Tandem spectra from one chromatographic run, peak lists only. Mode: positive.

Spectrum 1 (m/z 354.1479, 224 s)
60.0815;12
141.0481;100
155.0338;17
199.1141;9
200.1216;86
216.8145;14

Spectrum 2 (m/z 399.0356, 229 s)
129.0310;49
213.0368;100

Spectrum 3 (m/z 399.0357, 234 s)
129.0313;49
213.0370;100
217.0269;11

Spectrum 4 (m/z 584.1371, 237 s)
60.0814;7
69.9717;5
141.0481;30
155.0341;18
184.9167;6
193.7659;6
200.1217;100
207.0598;7
219.0946;7
244.1117;7
289.1599;6
303.3159;7
317.8163;9
375.6738;6
502.3799;6

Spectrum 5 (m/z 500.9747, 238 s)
174.9977;66
234.0350;6
235.0190;100
281.1856;6
303.3434;7
314.9767;24
490.4651;7

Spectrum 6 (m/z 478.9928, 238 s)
70.0659;5
116.0709;6
129.0311;37
132.9174;4
213.0372;100
218.1683;19
292.9956;5

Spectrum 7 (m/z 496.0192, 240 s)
61.0709;5
119.9581;5
129.0310;35
213.0370;100
218.0592;19
303.3399;6

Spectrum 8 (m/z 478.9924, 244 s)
64.0068;6
129.0314;36
149.9409;6
213.0372;100
303.3225;14

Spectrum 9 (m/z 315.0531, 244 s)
107.0495;92
129.0548;100
187.0060;17

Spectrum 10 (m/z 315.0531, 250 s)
107.0495;92
129.0547;100
187.0060;17

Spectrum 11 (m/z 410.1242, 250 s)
74.0970;61
129.0312;100
151.0365;83
257.0782;7
303.3374;12
337.0341;7

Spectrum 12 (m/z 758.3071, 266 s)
164.0711;11
164.1070;4
174.0915;5
180.1023;7
190.1098;5
192.1020;14
217.1342;5
228.1256;5
231.1126;5
245.1286;43
256.1579;5
257.1280;10
273.1234;34
281.1284;4
285.1233;11
291.1324;5
299.1391;33
301.1177;10
301.1549;40
303.1342;24
304.1435;6
317.1493;6
319.1288;29
431.1794;5
516.2330;8
601.2657;15
619.2801;7
637.2867;100

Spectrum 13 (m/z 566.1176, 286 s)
107.0494;100
127.0392;4
155.0339;52
187.0061;19

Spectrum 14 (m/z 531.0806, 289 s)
107.0495;100
155.0338;37
187.0061;10

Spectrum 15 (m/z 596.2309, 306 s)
74.0971;100
217.0789;20
217.1048;16
264.0571;7
303.3270;11
315.0319;5
385.1588;6
458.2807;6

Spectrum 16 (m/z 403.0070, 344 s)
107.0495;35
125.9358;16
129.0312;8
142.9386;62
155.0338;10
169.0232;13
171.9745;14
172.0107;6
186.9978;16
201.9855;12
217.0083;100
217.8779;9
261.0760;4

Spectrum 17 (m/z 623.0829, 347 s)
121.0266;6
128.0641;5
129.0313;100
177.0161;12
232.9391;5
283.0576;48
406.4425;6
437.0849;20
543.1254;22

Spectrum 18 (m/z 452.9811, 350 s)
55.9350;7
162.9842;10
176.9994;6
178.9790;47
180.9945;4
189.0002;6
192.9934;7
193.9658;14
196.9892;22
211.0063;15
211.9757;11
232.9894;5
243.9656;8
258.9685;12
260.9841;4
272.9838;22
276.9790;13
286.9624;27
288.0086;13
290.9939;8
301.9870;100
302.9961;5
304.0039;7
304.9734;30
319.9973;42
331.9970;17
343.0134;8

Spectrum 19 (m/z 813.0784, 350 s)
107.0495;29
155.0340;100
187.0060;21
341.0328;14

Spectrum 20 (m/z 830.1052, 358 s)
86.0968;5
107.0495;22
127.0394;4
155.0340;100
184.0732;16
187.0064;19
261.0765;5
341.0327;21

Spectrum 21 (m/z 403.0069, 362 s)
107.0495;5
142.9387;100
157.9953;6
169.0238;20
172.0108;7
217.0083;27

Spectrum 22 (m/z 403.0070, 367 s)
107.0496;6
125.9361;4
142.9387;100
157.9955;6
169.0236;17
172.0109;8
186.9976;5
217.0084;26
217.7520;5

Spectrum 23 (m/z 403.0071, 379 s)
107.0493;5
142.9386;100
156.9874;4
157.9948;4
169.0237;19
172.0109;9
186.9977;6
217.0081;28
296.9644;5

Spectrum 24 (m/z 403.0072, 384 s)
107.0490;5
125.9361;4
142.9387;100
156.9875;5
169.0234;19
171.9746;5
172.0111;7
186.9980;5
217.0086;23
264.0377;5

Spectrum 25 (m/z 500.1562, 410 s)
74.0970;36
129.0313;33
209.0417;37
241.0679;100
418.2433;6

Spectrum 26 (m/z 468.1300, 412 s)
74.0971;51
129.0310;61
209.0422;100
386.2343;5

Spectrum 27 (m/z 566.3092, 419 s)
79.9978;6
86.0969;12
184.0732;100
196.0601;6
217.1437;41
303.3263;12

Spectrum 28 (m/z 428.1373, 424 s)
107.0495;4
112.0218;11
114.0552;11
158.0271;44
172.0426;37
218.0481;100
230.0484;4
262.0744;5

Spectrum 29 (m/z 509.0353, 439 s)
303.3343;6
313.0343;7
404.7336;6
467.0226;10
488.0972;5
509.0355;100

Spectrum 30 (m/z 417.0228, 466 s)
125.9361;15
129.0314;8
139.0127;5
170.9671;6
200.9771;6
216.0004;31
231.0240;100
233.0549;11
256.8257;4
303.3296;5
313.0127;18
357.0029;6
399.1432;5

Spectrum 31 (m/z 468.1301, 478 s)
57.0706;11
74.0970;100
129.0312;70
149.0199;4
165.0524;9
177.0155;9
178.9787;4
209.0414;14
211.0046;6
230.9921;5
232.0534;4
236.1499;6
283.0569;11
303.3379;5
347.0223;6
399.6723;6

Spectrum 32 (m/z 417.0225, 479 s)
125.9359;16
129.0313;12
170.9664;9
172.0107;100
187.0343;36
216.0011;14
217.7677;6
231.0240;86
293.0758;30

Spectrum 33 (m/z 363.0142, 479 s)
121.0257;11
126.9212;6
129.0311;100
303.3376;14

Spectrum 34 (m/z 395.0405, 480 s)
108.1451;4
121.0265;5
129.0312;100
165.0527;14
177.0158;5
203.8907;4
209.0422;13
216.9330;35
236.9045;5
303.3062;5
303.3382;6
309.6644;4
320.9046;4

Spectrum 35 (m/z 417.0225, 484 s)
125.9362;11
129.0314;7
170.9662;13
172.0109;14
187.0339;4
216.0009;19
231.0240;100
293.0758;5

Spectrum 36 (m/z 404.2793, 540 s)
52.1478;5
57.0705;14
67.2584;4
74.0970;100
83.1854;5
114.7171;5
120.5917;6
217.6961;6
303.3320;13

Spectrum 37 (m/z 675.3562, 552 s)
75.0383;6
115.9887;5
219.1919;20
303.3327;6
477.2393;5
513.3027;23
675.3549;100

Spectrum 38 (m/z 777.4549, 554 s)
84.1026;5
138.0275;7
273.1475;12
289.1374;9
303.3380;7
339.1931;21
355.1860;23
370.2112;38
383.2204;13
415.2139;6
469.2521;7
623.3510;15
653.4092;7
717.4280;8
777.4554;100

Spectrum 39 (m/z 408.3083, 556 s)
56.0444;5
74.0972;39
75.9492;5
89.0603;7
216.0998;5
220.2228;18
230.0384;6
408.3081;100

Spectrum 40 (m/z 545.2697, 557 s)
51.9395;4
67.0549;5
74.0193;5
89.0424;87
93.0702;5
98.9846;6
125.0000;100
135.1161;4
184.0729;6
186.0768;5
187.0190;68
230.0843;5

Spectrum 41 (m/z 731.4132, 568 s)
86.0970;17
125.0000;8
184.0735;100
185.0769;15
731.4113;25

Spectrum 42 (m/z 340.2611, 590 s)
57.0707;10
69.0707;7
74.0970;100
83.0861;5
95.0862;4
98.9847;37
155.0468;5
217.2316;17
303.3282;6

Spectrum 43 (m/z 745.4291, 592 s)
184.0735;31
185.0770;5
259.1297;7
273.1483;4
311.1617;7
319.1521;7
449.2700;4
465.2617;13
467.2281;4
501.0155;3
531.3066;7
591.3283;16
685.4083;19
745.4283;100

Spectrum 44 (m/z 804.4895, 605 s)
86.0969;24
105.0702;4
125.0000;8
146.9819;11
184.0733;100
621.4835;8

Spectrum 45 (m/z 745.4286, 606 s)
60.0817;4
86.0967;9
109.1019;5
124.9999;5
184.0733;52
185.0769;6
231.0969;5
259.1303;8
303.3337;8
311.1620;6
319.1520;4
351.1929;16
421.2361;5
449.2652;6
465.2598;12
505.2926;100
531.3062;10
591.3290;14
685.4062;13
713.3959;5
745.4276;93

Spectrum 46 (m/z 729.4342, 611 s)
86.0970;13
124.9998;5
149.0936;10
159.0785;14
177.0888;19
184.0733;69
185.0774;11
191.1042;15
192.1117;8
218.0964;6
248.1382;13
259.1296;9
273.1461;93
274.1532;20
302.1491;17
314.1722;5
337.1770;5
339.1922;9
353.2090;7
355.1876;27
356.1967;11
365.2082;15
381.2034;73
382.2114;19
396.2273;100
397.2347;16
575.3289;5
729.4331;31

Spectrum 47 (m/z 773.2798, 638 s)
184.0735;12
535.2090;15
610.2100;6
611.2249;100
773.2753;8

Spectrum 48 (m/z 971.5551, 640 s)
86.0967;5
137.0588;6
218.8235;18
258.7518;4
268.0797;5
311.0671;4
335.1824;5
383.2039;5
553.2599;8
659.3572;15
715.3112;15
809.4961;10
971.5520;100

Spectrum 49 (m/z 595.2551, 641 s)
434.2114;5
435.2162;8
449.1956;3
462.2048;10
463.2115;5
475.2155;2
479.1980;2
507.2441;11
535.2339;50
567.2609;7
595.2549;100

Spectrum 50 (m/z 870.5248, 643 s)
86.0970;31
146.9820;14
184.0731;16
217.2440;12
347.2200;6
387.2507;7
619.4703;5
687.4598;100

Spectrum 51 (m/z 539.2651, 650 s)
57.0708;3
59.9172;5
74.0970;22
76.1002;2
216.7899;21
237.1615;3
303.3350;5
407.2222;5
437.1997;6
451.2137;10
477.2654;5
495.2726;6
510.2260;5
539.2650;100

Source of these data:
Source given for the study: environmental samples
Mass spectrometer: Q Exactive HF
Preparation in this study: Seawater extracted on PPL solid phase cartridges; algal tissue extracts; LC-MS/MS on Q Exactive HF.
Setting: kelp forest site 1
Material: algal tissue extract
Study: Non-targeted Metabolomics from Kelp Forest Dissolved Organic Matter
